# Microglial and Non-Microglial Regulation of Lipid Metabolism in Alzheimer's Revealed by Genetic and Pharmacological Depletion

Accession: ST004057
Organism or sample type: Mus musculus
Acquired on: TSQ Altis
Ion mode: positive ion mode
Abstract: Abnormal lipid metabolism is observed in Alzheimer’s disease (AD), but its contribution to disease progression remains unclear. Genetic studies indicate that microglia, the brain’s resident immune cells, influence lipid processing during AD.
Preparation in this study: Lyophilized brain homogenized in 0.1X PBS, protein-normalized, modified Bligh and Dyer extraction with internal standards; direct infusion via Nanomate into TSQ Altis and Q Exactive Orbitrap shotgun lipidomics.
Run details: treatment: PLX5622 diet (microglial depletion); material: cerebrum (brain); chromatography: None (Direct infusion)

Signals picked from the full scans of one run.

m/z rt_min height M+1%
405.3 0.16 8.7e5 35
451.3 0.16 3.8e5 40
556.6 0.16 1.1e5 -
514.8 0.16 4.2e4 -
566.3 0.17 5.1e5 58
330.2 0.17 3.1e5 -
475.3 0.17 1.1e5 -
372.2 0.19 6.8e5 -
373.2 0.19 4.7e5 -
477.3 0.19 4.0e5 -
384.2 0.19 1.9e5 -
584.4 0.19 1.6e5 -
335.1 0.20 2.8e6 15
333.2 0.20 6.6e5 32
525.3 0.20 6.1e5 33
521.3 0.20 5.8e5 55
400.2 0.20 5.2e5 -
519.3 0.20 4.9e5 55
542.3 0.20 4.7e5 -
518.4 0.20 4.3e5 -
523.3 0.20 4.0e5 -
457.3 0.20 3.9e5 31
543.3 0.20 3.5e5 -
544.3 0.20 3.3e5 -
524.4 0.20 3.0e5 -
456.3 0.20 2.9e5 -
545.3 0.20 2.6e5 -
266.1 0.20 2.5e5 -
513.3 0.20 2.2e5 -
516.3 0.20 2.2e5 -
515.2 0.20 2.1e5 -
537.2 0.20 2.0e5 49
536.3 0.20 1.7e5 -
514.3 0.20 1.7e5 -
546.4 0.20 1.6e5 -
340.2 0.21 3.5e5 -
598.4 0.21 2.8e5 -
368.3 0.21 2.2e5 -
599.3 0.21 2.2e5 -
550.6 0.21 5.2e4 -
217.0 0.23 1.8e6 -
213.1 0.23 1.8e6 -
211.1 0.23 1.2e6 19
437.2 0.23 1.1e6 17
209.1 0.23 9.3e5 -
421.2 0.23 8.7e5 -
220.1 0.23 7.2e5 -
228.2 0.23 6.9e5 -
214.2 0.23 6.3e5 -
202.1 0.23 5.5e5 -
205.1 0.23 5.2e5 -
210.1 0.23 5.1e5 -
206.0 0.23 5.1e5 -
215.1 0.23 4.6e5 -
204.1 0.23 3.9e5 -
208.1 0.23 3.1e5 -
423.2 0.23 3.1e5 -
431.3 0.23 2.7e5 -
436.3 0.23 2.5e5 -
216.1 0.23 2.0e5 -
448.2 0.23 2.0e5 -
444.3 0.23 1.6e5 -
432.3 0.23 1.6e5 -
411.2 0.23 1.3e5 -
512.4 0.23 6.4e4 -
534.4 0.23 6.2e4 -
516.0 0.24 5.0e4 -
559.9 0.24 4.9e4 -
553.8 0.24 4.0e4 -
355.2 0.25 6.7e5 37
570.4 0.25 2.4e5 -
398.3 0.25 2.2e5 -
571.8 0.25 8.0e4 -
255.1 0.27 4.6e5 -
382.2 0.27 3.0e5 -
535.3 0.27 2.9e5 -
383.2 0.27 2.8e5 -
486.2 0.27 2.2e5 -
448.3 0.28 1.2e6 -
449.3 0.28 9.9e5 47
447.3 0.28 9.6e5 -
446.3 0.28 8.8e5 -
451.3 0.28 7.1e5 36
206.0 0.28 4.4e5 -
453.3 0.28 4.3e5 -
455.2 0.28 3.3e5 -
392.6 0.28 4.7e4 -
227.1 0.29 2.9e6 19
223.1 0.29 1.3e6 23
220.1 0.29 9.4e5 -
229.1 0.29 9.1e5 -
226.1 0.29 7.5e5 -
214.2 0.29 7.2e5 -
221.1 0.29 6.9e5 -
222.1 0.29 6.3e5 -
230.1 0.29 3.9e5 -
231.1 0.29 3.3e5 -
559.3 0.29 3.2e5 31
234.1 0.29 2.9e5 -
232.1 0.29 2.4e5 -
236.1 0.29 1.1e5 -
315.1 0.31 9.7e5 -
317.2 0.31 7.4e5 -
253.1 0.31 5.8e5 -
580.3 0.31 5.1e5 59
316.2 0.31 4.5e5 -
320.1 0.31 4.1e5 -
318.2 0.31 2.7e5 -
583.2 0.31 2.1e5 37
582.3 0.31 2.0e5 -
474.4 0.31 1.7e5 -
557.7 0.31 4.8e4 -
595.3 0.32 5.2e5 -
594.4 0.32 6.0e4 -
386.2 0.33 5.8e5 -
387.2 0.33 4.1e5 -
558.4 0.33 1.9e5 -
388.2 0.33 1.9e5 -
574.4 0.33 5.4e4 -
560.0 0.33 5.1e4 -
514.7 0.33 2.7e4 -
427.2 0.35 7.6e5 40
347.2 0.35 3.0e5 -
240.1 0.35 2.9e5 -
567.4 0.35 2.6e5 -
568.3 0.35 1.7e5 -
452.2 0.35 1.3e5 -
566.7 0.35 5.4e4 -
536.6 0.35 4.9e4 -
311.2 0.36 1.4e6 18
310.2 0.36 4.5e5 -
477.3 0.36 3.1e5 -
476.3 0.36 2.6e5 -
545.3 0.36 2.0e5 -
544.4 0.36 1.8e5 -
530.1 0.36 4.3e4 -
380.3 0.37 4.6e5 -
570.4 0.37 4.3e5 -
571.3 0.37 3.0e5 -
378.3 0.37 2.9e5 -
376.2 0.39 4.3e5 -
523.3 0.39 2.5e5 -
292.2 0.39 2.0e5 -
498.2 0.39 1.9e5 -
499.2 0.39 1.2e5 -
565.5 0.39 5.8e4 -
582.8 0.39 4.1e4 -
494.7 0.39 3.3e4 -
343.2 0.40 6.0e5 -
492.3 0.40 4.9e5 -
427.3 0.40 4.3e5 -
588.4 0.40 3.5e5 -
341.2 0.40 2.9e5 -
493.3 0.40 2.9e5 50
342.2 0.40 2.7e5 -
428.3 0.40 2.3e5 -
409.3 0.41 9.4e5 4
408.3 0.41 6.8e5 -
542.2 0.41 4.0e5 -
543.2 0.41 3.3e5 -
544.3 0.41 1.9e5 -
514.3 0.41 4.3e4 -
417.7 0.41 3.2e4 -
353.2 0.43 1.0e6 14
290.2 0.43 5.8e5 -
410.2 0.43 3.5e5 -
450.4 0.43 1.8e5 -
431.5 0.43 5.6e4 -
293.2 0.44 7.8e5 -
294.2 0.44 3.6e5 -
454.3 0.44 2.1e5 -
263.1 0.45 1.1e6 28
431.3 0.45 6.1e5 -
265.1 0.45 5.8e5 -
262.1 0.45 5.1e5 -
432.3 0.45 3.8e5 -
526.3 0.45 2.5e5 44
556.3 0.45 1.8e5 -
518.6 0.45 5.0e4 -
421.2 0.47 2.2e6 27
413.3 0.47 1.1e6 -
411.2 0.47 9.7e5 31
400.3 0.47 8.7e5 42
419.2 0.47 6.6e5 24
414.3 0.47 6.0e5 -
433.2 0.47 5.1e5 -
415.2 0.47 4.7e5 -
425.2 0.47 4.5e5 -
427.2 0.47 4.2e5 37
429.2 0.47 3.6e5 -
469.3 0.47 3.1e5 -
464.3 0.47 2.8e5 -
417.2 0.47 2.5e5 42
426.3 0.47 2.4e5 -
478.4 0.47 1.9e5 -
466.2 0.47 1.5e5 -
538.3 0.48 9.0e4 -
